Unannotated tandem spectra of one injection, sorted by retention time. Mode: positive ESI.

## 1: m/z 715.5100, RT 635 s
strong (>30%): 89.057 89.062 133.086 133.094 177.114
medium (5-30%): 71.083 117.089 131.080 133.101 134.086 175.093 219.135 221.149 257.253 292.115 301.285 314.783 451.355 487.304 517.173 665.747 685.403

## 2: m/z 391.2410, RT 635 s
strong (>30%): 262.179
medium (5-30%): 69.066 89.058 89.064 93.072 144.077 208.023 209.849 222.129 225.042 246.109 279.191 304.244 312.258
weak (<5%): 136.072 171.138 276.235 319.262 331.262 333.257 333.282 351.193

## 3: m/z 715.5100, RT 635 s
strong (>30%): 89.062 133.086 177.114
medium (5-30%): 87.049 99.117 117.089 131.071 169.200 175.101 178.118 213.222 257.245 257.262 265.167 281.178 301.273 391.226 415.193 538.699 573.318 671.492 715.516

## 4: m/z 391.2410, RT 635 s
strong (>30%): 262.182
medium (5-30%): 61.037 137.063 144.069 160.113 177.112 178.058 210.106 219.097 240.049 262.196 265.090 291.226 305.253 309.166 313.947 333.210 350.239 355.262 374.269
weak (<5%): 89.058 138.956

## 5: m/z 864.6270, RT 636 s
strong (>30%): 847.605 864.619
medium (5-30%): 117.092 133.086 177.119 221.140 257.243 257.257 301.275 353.214 556.341 737.512 848.593 848.620
weak (<5%): 87.047 177.110 548.431 641.443 697.498 742.902 847.047 855.731

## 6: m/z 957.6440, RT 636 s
strong (>30%): 957.638
weak (<5%): 387.218 406.902 522.091 574.269 610.732 639.894 649.438 722.142 778.810 837.993 839.484 862.154 866.316 939.246 939.502

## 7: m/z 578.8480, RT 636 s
strong (>30%): 578.852
medium (5-30%): 257.242 269.785 270.026 290.209 302.072 317.026 324.215 343.221 357.120 376.323 385.165 415.789 419.180 432.262 457.254 480.403 481.176 514.238 538.354 557.326 560.531

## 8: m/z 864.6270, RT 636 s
strong (>30%): 864.629
medium (5-30%): 89.055 89.062 133.093 177.115 257.244 353.223 490.321 784.305 797.507 818.931 847.627 848.610
weak (<5%): 125.138 133.081 161.128 460.275 477.392 595.785 666.099 679.423 734.367

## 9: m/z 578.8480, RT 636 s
strong (>30%): 59.015 108.089 175.111 216.846 264.104 266.120 273.108 315.196 331.180 351.103 351.258 358.212 365.042 423.354 442.658 445.504 448.294 468.295 468.833 479.125 556.328 578.846

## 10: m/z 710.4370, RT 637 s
strong (>30%): 710.446
medium (5-30%): 329.100 331.291 341.219 410.180 437.035 489.185 499.049 515.798 526.292 540.205 565.832 585.989 587.708 623.725 631.437 647.361 650.307 668.765 678.911 694.478 697.706

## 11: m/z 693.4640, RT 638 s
strong (>30%): 81.072 171.097 184.077 189.125 225.152 263.159 266.094 388.692 401.157 404.072 436.194 474.382 510.717 572.796 576.309 594.351 611.278 611.595 636.332 671.833

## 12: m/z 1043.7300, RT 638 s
strong (>30%): 1043.745
medium (5-30%): 391.235 644.299 665.419 705.385 710.375 720.723 849.166 942.930 961.006 963.142 965.633 1008.458 1024.923

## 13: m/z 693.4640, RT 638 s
strong (>30%): 693.457
medium (5-30%): 59.059 122.068 212.966 234.072 282.954 356.263 398.204 400.152 415.276 451.692 507.677 515.677 553.350 569.152 573.941 581.300 608.369 634.216 637.283 647.486 686.337

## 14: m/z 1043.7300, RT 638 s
strong (>30%): 153.020 523.727 576.278 600.810 676.378 846.373 869.445 911.425 919.201 953.461 993.266 1004.390

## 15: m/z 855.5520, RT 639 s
strong (>30%): 855.565
medium (5-30%): 125.075 373.121 448.032 459.039 476.829 620.864 646.481 680.459 706.910 714.215 723.371 753.460 768.936 774.916 797.325 801.887 820.031 848.071
weak (<5%): 73.069 755.208 836.012

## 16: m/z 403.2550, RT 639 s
strong (>30%): 83.053 113.962 132.991 233.197 259.171 303.216 322.268 344.283 345.236 360.360 362.148 363.277 363.294 385.299
medium (5-30%): 253.202 280.996 299.141

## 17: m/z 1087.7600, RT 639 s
strong (>30%): 208.071 896.272 1047.940 1051.246 1070.099
medium (5-30%): 832.217 932.784 1024.724

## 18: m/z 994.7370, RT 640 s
strong (>30%): 994.727
medium (5-30%): 117.091 233.176 291.207 843.318
weak (<5%): 175.133 283.166 403.286 422.240 437.317 672.838 752.410 855.926 858.760 863.978 872.780 949.077 967.435 979.865

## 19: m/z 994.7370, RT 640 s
strong (>30%): 994.723
medium (5-30%): 59.049 117.094 175.138 176.136 231.155 233.186 257.055 336.964 576.424 639.461 644.458 644.751 704.367 717.221 771.418 911.651
weak (<5%): 173.110 223.152 639.299 903.124 931.161

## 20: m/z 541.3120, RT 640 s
strong (>30%): 92.949 129.085 133.084 231.105 251.161 291.201 327.193 353.834 360.315 371.286 381.134 415.156 423.279 431.240 435.194 442.804 512.825 518.771 519.331 519.824 532.781 533.818

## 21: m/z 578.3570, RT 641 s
strong (>30%): 133.102 183.116 224.071 277.168 328.809 356.197 392.982 398.813 399.178 409.261 443.131 455.937 465.328 467.816 520.386 537.093 537.234 537.368 548.302 551.290 557.672 560.470

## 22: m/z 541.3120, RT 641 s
strong (>30%): 117.092 165.055 214.099 250.003 259.038 283.082 360.207 370.136 373.164 383.704 397.253 404.154 410.279 411.030 413.254 421.224 435.279 482.288 483.791 513.505 541.306
medium (5-30%): 307.169

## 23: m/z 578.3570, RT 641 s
strong (>30%): 74.101 107.967 109.074 121.991 194.078 213.129 245.104 288.165 322.985 344.207 361.177 361.313 421.289 429.129 456.919 472.069 496.086 533.348 539.295 547.212
medium (5-30%): 244.114 525.348

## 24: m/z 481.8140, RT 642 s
strong (>30%): 481.811
medium (5-30%): 89.067 93.068 112.900 133.086 228.154 255.224 258.184 313.292 354.354 361.412 428.274 441.255 441.308
weak (<5%): 85.098 184.108 212.236 239.157 283.176 357.114 419.309 464.147

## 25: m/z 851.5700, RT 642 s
strong (>30%): 851.564
weak (<5%): 353.921 415.183 431.084 451.656 551.621 619.456 708.276 714.993 720.848 723.462 733.423 735.347 769.715 780.135 789.886 790.064 811.329 815.985 833.163 843.616

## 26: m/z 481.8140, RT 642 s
strong (>30%): 481.807
medium (5-30%): 85.096 85.103 89.058 100.074 127.148 129.061 156.060 161.138 210.154 211.146 228.229 253.158 276.199 341.828 359.174 393.235 405.027
weak (<5%): 117.960 191.143 196.085 256.270

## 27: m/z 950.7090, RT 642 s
strong (>30%): 950.710
medium (5-30%): 117.091 131.079 175.131 176.134 233.169 291.224 292.227 407.302 465.336 508.719 527.383 581.445 683.498 874.484 933.476 933.676 934.683
weak (<5%): 115.074 233.184 407.288 863.918

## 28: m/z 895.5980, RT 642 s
strong (>30%): 895.609
medium (5-30%): 609.801 633.864 758.890
weak (<5%): 416.720 459.227 539.857 569.137 615.287 672.392 714.802 724.204 791.366 805.897 809.550 813.929 814.974 817.057 833.829 876.764 877.148

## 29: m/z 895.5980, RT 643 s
strong (>30%): 895.596
medium (5-30%): 561.247
weak (<5%): 467.297 483.306 561.361 576.467 650.289 655.014 657.874 741.484 742.991 749.467 814.946 865.235 886.965

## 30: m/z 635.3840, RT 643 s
strong (>30%): 149.965 200.003 351.208 370.983 374.244 423.130 467.308 476.766 519.426 529.907 557.293 576.186 599.901 620.301 622.631 626.351
medium (5-30%): 140.962 253.171 381.166 414.800 491.015 595.407

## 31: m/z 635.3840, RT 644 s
strong (>30%): 635.384
medium (5-30%): 100.073 207.061 287.955 299.003 305.244 316.747 358.334 360.178 395.061 396.737 427.199 428.193 436.893 437.265 467.206 478.269 497.378 514.141 574.120 604.869 617.040

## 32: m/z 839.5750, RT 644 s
strong (>30%): 839.577
medium (5-30%): 230.161 278.060 822.443
weak (<5%): 187.981 315.160 385.201 492.601 658.631 669.374 688.394 739.938 753.120 758.931 760.486 821.800 830.836 831.496

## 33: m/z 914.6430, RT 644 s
strong (>30%): 914.641
medium (5-30%): 64.982 643.128 906.806
weak (<5%): 210.981 291.179 358.200 543.948 638.654 685.638 758.464 855.217 872.974 882.969 883.363

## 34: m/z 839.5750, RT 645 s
strong (>30%): 839.568
medium (5-30%): 321.233 445.150 459.873 499.020 566.226 610.288 626.224 637.083 678.755 696.403 712.660 761.442 798.536
weak (<5%): 447.121 477.283 762.908 791.785

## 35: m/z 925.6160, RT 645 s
strong (>30%): 176.109 384.994 438.871 472.234 497.310 506.259 587.651 671.822 679.223 699.822 720.943 841.287 842.967 844.707 866.493 867.365 884.946 891.252 908.418 909.523

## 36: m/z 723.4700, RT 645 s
strong (>30%): 723.479
medium (5-30%): 184.176 430.140 434.707 483.002 517.371 556.954 596.945 629.390 684.853 693.226
weak (<5%): 359.083 467.801 528.448 550.186 593.342 657.211 677.926

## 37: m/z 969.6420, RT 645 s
strong (>30%): 969.633
medium (5-30%): 954.277
weak (<5%): 207.912 375.302 675.262 794.607 839.618 887.834 951.629 960.048

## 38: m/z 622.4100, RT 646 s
strong (>30%): 622.411
medium (5-30%): 107.045 127.082 385.190 391.212 418.236 481.180 491.096 519.355 535.282 542.795 549.163 559.382

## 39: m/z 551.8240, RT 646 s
strong (>30%): 551.831
medium (5-30%): 105.079 115.094 141.164 155.024 168.058 223.097 244.828 286.951 291.191 292.186 321.255 361.221 362.891 383.165 404.257 435.236 518.317 519.846 520.598 529.310 544.737

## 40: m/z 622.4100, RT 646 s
strong (>30%): 114.089 130.062 133.084 175.140 293.207 331.194 353.857 463.160 492.098 498.949 541.280 569.344 581.246 585.296 604.537 614.323

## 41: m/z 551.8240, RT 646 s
strong (>30%): 326.263 488.335
medium (5-30%): 80.947 85.104 114.970 184.888 227.089 255.089 264.171 294.207 298.270 342.895 353.251 385.189 385.232 445.294 475.271 488.317 495.187 506.781 523.310 531.376

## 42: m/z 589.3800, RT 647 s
strong (>30%): 132.084 134.078 174.034 247.167 254.142 281.131 306.232 345.182 349.678 362.202 403.098 427.174 508.219 540.013 542.167 545.268 571.370 572.164
medium (5-30%): 107.963 201.090 415.286 549.232

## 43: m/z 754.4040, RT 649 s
strong (>30%): 754.403
medium (5-30%): 58.045 323.096 335.113 360.295 427.231 676.874 709.184 722.182
weak (<5%): 71.056 112.897 119.048 155.101 371.262 433.325 506.152 517.278 520.174 576.729 591.217 660.372 685.973

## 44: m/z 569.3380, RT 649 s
strong (>30%): 89.063 133.087 177.112 190.139 229.044 297.202 327.205 364.658 371.238 379.068 385.173 391.323 447.136 465.379 475.148 546.238 553.438
medium (5-30%): 356.206 375.215 387.168 495.183 510.315

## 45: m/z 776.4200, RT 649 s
strong (>30%): 669.573 776.424
medium (5-30%): 249.057 314.186 392.453 521.264 575.120 595.357 619.560 694.111 697.407 719.521 759.499
weak (<5%): 304.131 347.217 385.178 425.230 522.324 561.652 608.673 655.780 696.021

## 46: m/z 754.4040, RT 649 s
strong (>30%): 133.087 138.894 271.187 280.061 386.184 390.686 451.161 452.853 469.261 523.319 574.784 634.016 643.381 652.112 653.811 668.223 681.355 713.396 723.301 740.040

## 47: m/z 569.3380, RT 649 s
strong (>30%): 99.119 117.094 133.088 157.105 177.115 210.128 238.128 248.095 276.105 294.000 325.298 345.241 385.174 421.144 422.716 448.108 529.355 533.336 536.255 546.361 553.422 555.305

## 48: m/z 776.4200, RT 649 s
strong (>30%): 776.431
medium (5-30%): 370.157 604.260 744.948
weak (<5%): 387.175 468.143 469.153 482.129 590.601 591.341 607.335 630.377 642.392 663.003 674.914 694.323 695.405 696.006 730.404 734.953 758.491

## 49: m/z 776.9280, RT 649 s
strong (>30%): 776.933
weak (<5%): 123.055 177.110 184.105 281.136 328.204 395.078 504.082 557.079 598.200 602.131 607.320 608.218 632.356 662.161 678.446 701.397 710.406 713.554 736.251 741.316 751.900

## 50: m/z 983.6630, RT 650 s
strong (>30%): 983.656
medium (5-30%): 596.336 619.320 889.240
weak (<5%): 111.967 160.069 564.734 621.300 622.341 745.953 776.439 776.915 831.149 861.683 873.490 899.021 911.620 915.861 939.553 941.336 942.742 948.639

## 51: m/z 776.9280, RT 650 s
strong (>30%): 776.934
medium (5-30%): 517.142
weak (<5%): 143.101 278.163 308.862 510.420 526.798 553.237 567.043 656.736 660.431 676.412 679.419 719.507 736.948 742.436 745.429

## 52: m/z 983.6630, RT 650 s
strong (>30%): 983.654
medium (5-30%): 636.846 929.435
weak (<5%): 305.372 408.376 484.281 554.466 571.105 638.262 663.313 697.451 707.821 710.388 731.993 745.627 769.955 790.618 821.156 841.968 899.781 938.240 969.059

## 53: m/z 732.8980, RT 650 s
strong (>30%): 732.904
weak (<5%): 107.966 175.136 207.066 303.247 353.176 354.106 401.157 419.215 428.452 443.247 444.161 589.943 592.528 602.057 606.013 606.032 612.367 654.258 668.830 695.402 701.919

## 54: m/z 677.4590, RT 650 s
strong (>30%): 105.070 222.133 294.162 311.264 351.290 384.865 385.121 409.279 475.097 483.182 516.243 522.979 554.440 554.897 578.830 613.312 619.063 619.307 641.364 644.347 644.836 645.446

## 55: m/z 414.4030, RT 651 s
strong (>30%): 396.418
medium (5-30%): 60.045 67.053 69.069 79.056 109.106 109.111 139.062 161.023 201.051 215.111 228.904 237.095 286.114 333.180 356.297 366.413 373.255 378.410 385.152 397.297 397.416

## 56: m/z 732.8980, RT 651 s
strong (>30%): 732.901
medium (5-30%): 442.331
weak (<5%): 106.072 119.096 128.071 214.116 271.163 293.720 295.170 297.286 368.200 455.291 463.246 486.110 486.862 529.825 540.202 611.834 621.507 675.577 686.197 691.948

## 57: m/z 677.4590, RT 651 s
strong (>30%): 84.051 140.079 287.705 295.130 331.191 428.893 435.156 445.137 482.811 559.008 576.388 595.339 596.348 605.988 630.219 635.407 643.204 644.350 644.386 644.835 660.015 664.677

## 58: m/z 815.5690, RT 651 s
strong (>30%): 101.061
medium (5-30%): 101.067 102.063 115.084 117.089 117.096 119.159 159.101 163.146 217.145 233.172 289.212 291.217 389.244 563.240 619.496 635.383 647.986 698.360 711.278 781.301 815.559

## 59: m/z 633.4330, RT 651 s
strong (>30%): 105.072 121.075 144.075 172.088 214.174 219.039 517.151 591.326 600.332
medium (5-30%): 80.950 133.103 175.109 188.103 343.227 431.122 464.253 476.286 549.238 570.373 599.306 599.705 600.810

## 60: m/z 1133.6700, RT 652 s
strong (>30%): 816.818 880.879 905.429 934.670 939.527 942.985 1048.850 1088.737 1099.314 1113.139
medium (5-30%): 721.448 794.944

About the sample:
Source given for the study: cover crops
Study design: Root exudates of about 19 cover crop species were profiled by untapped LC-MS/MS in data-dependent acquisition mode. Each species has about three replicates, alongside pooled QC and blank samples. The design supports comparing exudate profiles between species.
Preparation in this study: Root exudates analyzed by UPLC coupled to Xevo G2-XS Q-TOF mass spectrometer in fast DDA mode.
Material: root exudate
Data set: CoverCrop RootExudates LCMS/MS DDA
Repository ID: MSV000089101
